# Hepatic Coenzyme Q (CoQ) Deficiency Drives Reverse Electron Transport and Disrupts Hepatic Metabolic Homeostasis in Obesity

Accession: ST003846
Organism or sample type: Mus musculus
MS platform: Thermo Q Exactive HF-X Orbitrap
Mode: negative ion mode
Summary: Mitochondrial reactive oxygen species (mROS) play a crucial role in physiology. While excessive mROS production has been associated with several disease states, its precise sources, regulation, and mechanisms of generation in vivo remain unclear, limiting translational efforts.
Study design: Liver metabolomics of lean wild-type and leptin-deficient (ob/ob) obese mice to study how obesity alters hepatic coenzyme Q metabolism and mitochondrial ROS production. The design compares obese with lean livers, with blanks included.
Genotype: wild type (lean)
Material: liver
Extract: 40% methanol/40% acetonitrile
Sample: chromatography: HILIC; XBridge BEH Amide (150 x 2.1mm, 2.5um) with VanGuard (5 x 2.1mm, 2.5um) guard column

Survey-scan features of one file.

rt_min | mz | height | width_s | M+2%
5.85 | 140.029 | 4.3e5 | 5 | -
5.85 | 124.010 | 3.7e5 | 5 | -
5.85 | 179.038 | 3.5e5 | 5 | -
5.85 | 243.092 | 2.8e5 | 5 | -
5.85 | 184.019 | 2.4e5 | 5 | -
5.90 | 238.994 | 4.6e5 | 11 | 9
5.92 | 156.991 | 8.8e7 | 7 | 9
5.92 | 352.945 | 1.2e7 | 5 | 21
5.92 | 450.922 | 7.2e6 | 5 | 28
5.92 | 254.968 | 5.4e6 | 5 | 14
5.92 | 548.899 | 3.3e6 | 5 | 31
5.92 | 646.876 | 1.6e6 | 5 | 44
5.92 | 336.971 | 8.4e5 | 8 | 15
5.92 | 744.854 | 6.9e5 | 5 | 55
5.92 | 434.948 | 6.6e5 | 8 | 22
5.92 | 408.912 | 6.1e5 | 5 | 32
5.92 | 310.935 | 5.2e5 | 7 | 22
5.92 | 314.980 | 4.2e5 | 11 | 7
5.92 | 532.925 | 3.3e5 | 7 | 28
5.92 | 412.957 | 3.2e5 | 8 | 15
5.92 | 506.888 | 3.1e5 | 5 | 36
5.92 | 842.834 | 2.8e5 | 5 | -
5.92 | 686.813 | 2.4e5 | 5 | 45
5.92 | 510.934 | 2.2e5 | 7 | 19
5.92 | 454.918 | 2.2e5 | 5 | -
5.92 | 630.903 | 2.2e5 | 7 | 32
5.99 | 119.017 | 6.2e5 | 6 | -
5.99 | 147.947 | 3.6e5 | 7 | -
5.99 | 179.038 | 2.6e5 | 6 | -
6.01 | 135.030 | 3.7e6 | 8 | 1
6.03 | 123.902 | 5.8e5 | 18 | -
6.08 | 134.866 | 5.3e6 | 15 | -
6.08 | 132.868 | 4.9e6 | 15 | -
6.08 | 136.863 | 1.9e6 | 15 | -
6.08 | 94.981 | 7.3e5 | 16 | -
6.08 | 138.860 | 2.3e5 | 15 | -
6.15 | 174.993 | 4.5e5 | 18 | -
6.17 | 108.013 | 8.8e5 | 8 | 4
6.17 | 190.016 | 2.2e5 | 7 | -
6.22 | 98.972 | 9.9e5 | 8 | -
6.22 | 88.041 | 7.0e5 | 5 | -
6.22 | 130.062 | 3.9e5 | 5 | -
6.24 | 172.958 | 5.9e5 | 16 | -
6.24 | 116.929 | 3.8e5 | 15 | -
6.24 | 96.976 | 3.6e5 | 15 | -
6.26 | 156.912 | 9.6e5 | 5 | -
6.26 | 112.923 | 5.3e5 | 5 | -
6.26 | 158.910 | 5.2e5 | 7 | -
6.26 | 114.921 | 2.4e5 | 5 | -
6.28 | 119.017 | 1.7e6 | 9 | 3
6.28 | 179.038 | 6.3e5 | 8 | -
6.28 | 245.043 | 6.0e5 | 10 | -
6.30 | 141.017 | 1.4e8 | 6 | 1
6.30 | 305.023 | 2.2e7 | 6 | 2
6.30 | 223.020 | 1.6e7 | 6 | 1
6.30 | 387.026 | 1.6e7 | 6 | 2
6.30 | 469.029 | 8.2e6 | 6 | 2
6.30 | 551.032 | 4.4e6 | 6 | -
6.30 | 633.036 | 2.5e6 | 6 | -
6.30 | 181.010 | 9.0e5 | 6 | -
6.30 | 99.006 | 7.9e5 | 9 | -
6.30 | 263.013 | 6.5e5 | 6 | -
6.30 | 381.009 | 5.0e5 | 8 | -
6.30 | 427.019 | 4.2e5 | 6 | 9
6.30 | 410.988 | 2.9e5 | 6 | -
6.30 | 127.001 | 2.7e5 | 6 | -
6.30 | 656.997 | 2.7e5 | 6 | -
6.30 | 739.001 | 2.4e5 | 6 | -
6.30 | 509.022 | 2.3e5 | 6 | 41
6.32 | 715.040 | 1.4e6 | 5 | -
6.32 | 299.006 | 9.4e5 | 9 | 1
6.32 | 180.957 | 9.4e5 | 8 | 43
6.32 | 345.016 | 8.8e5 | 6 | 7
6.32 | 463.013 | 3.4e5 | 6 | -
6.32 | 136.967 | 2.9e5 | 8 | -
6.32 | 574.994 | 2.5e5 | 6 | -
6.32 | 492.991 | 2.3e5 | 6 | -
6.36 | 158.910 | 5.5e5 | 11 | -
6.36 | 103.957 | 2.2e5 | 35 | -
6.39 | 156.912 | 1.4e6 | 11 | -
6.39 | 96.976 | 9.8e5 | 11 | -
6.39 | 172.958 | 9.0e5 | 21 | -
6.39 | 112.923 | 7.2e5 | 11 | -
6.39 | 123.902 | 4.2e5 | 56 | -
6.39 | 174.954 | 3.9e5 | 4 | -
6.39 | 114.921 | 2.9e5 | 13 | -
6.39 | 114.920 | 2.3e5 | 11 | -
6.39 | 154.948 | 2.3e5 | 19 | -
6.39 | 156.997 | 2.2e5 | 10 | -
6.41 | 134.866 | 9.3e6 | 12 | -
6.41 | 132.868 | 8.7e6 | 12 | -
6.41 | 136.863 | 3.4e6 | 12 | -
6.41 | 88.041 | 3.4e6 | 7 | -
6.41 | 170.044 | 9.3e5 | 8 | -
6.41 | 138.860 | 3.9e5 | 13 | -
6.43 | 220.119 | 6.1e5 | 5 | -
6.43 | 146.082 | 3.1e5 | 5 | -
6.46 | 232.764 | 9.6e5 | 12 | -
6.46 | 234.762 | 5.7e5 | 11 | -
6.46 | 230.767 | 5.5e5 | 11 | -
